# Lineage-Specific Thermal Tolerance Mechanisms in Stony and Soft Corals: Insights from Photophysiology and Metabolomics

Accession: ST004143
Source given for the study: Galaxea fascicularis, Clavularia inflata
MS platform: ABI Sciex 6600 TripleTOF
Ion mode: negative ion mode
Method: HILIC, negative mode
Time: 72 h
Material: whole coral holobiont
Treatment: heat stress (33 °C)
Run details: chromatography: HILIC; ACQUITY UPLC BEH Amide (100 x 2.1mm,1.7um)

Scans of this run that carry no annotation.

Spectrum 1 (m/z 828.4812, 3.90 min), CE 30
828.4869=1.000
798.4697=0.048
798.5052=0.010
768.2053=0.009

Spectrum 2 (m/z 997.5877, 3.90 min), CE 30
997.6006=1.000
769.3927=0.206
541.2119=0.091
787.3838=0.061
769.3613=0.060
559.1859=0.041
994.4823=0.027
769.4349=0.012

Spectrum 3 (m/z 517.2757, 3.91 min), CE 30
217.0025=1.000
374.9975=0.591
61.9883=0.240

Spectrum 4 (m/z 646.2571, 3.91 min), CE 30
646.2604=1.000
586.2493=0.724
586.2347=0.533
599.2994=0.424
599.3231=0.231
599.3515=0.231
268.9703=0.155

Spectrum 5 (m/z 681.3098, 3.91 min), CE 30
599.3177=1.000
681.3188=0.224
355.0305=0.223
621.2665=0.054
599.3953=0.053

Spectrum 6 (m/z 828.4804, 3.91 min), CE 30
828.4848=1.000
798.4734=0.026
798.4380=0.009
798.5173=0.009

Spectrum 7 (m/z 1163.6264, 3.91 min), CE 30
1163.6364=1.000
828.4825=0.014

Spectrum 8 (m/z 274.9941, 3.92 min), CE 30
214.9732=1.000
59.0169=0.655
73.0169=0.292
212.0665=0.248
159.0181=0.215

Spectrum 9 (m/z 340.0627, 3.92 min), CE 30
213.0302=1.000
155.0265=0.853
160.0577=0.578
59.0078=0.175

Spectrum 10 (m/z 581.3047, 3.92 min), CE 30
529.2928=1.000
520.2750=0.331
106.9734=0.050

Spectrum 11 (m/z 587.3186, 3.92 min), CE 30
500.2391=1.000
499.2516=0.799
152.9944=0.664
500.2611=0.600

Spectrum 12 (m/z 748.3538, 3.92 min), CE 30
674.3149=1.000
685.3856=0.896
688.2670=0.673
748.3646=0.468
685.3525=0.448
61.9891=0.371
674.2791=0.222
106.9806=0.089
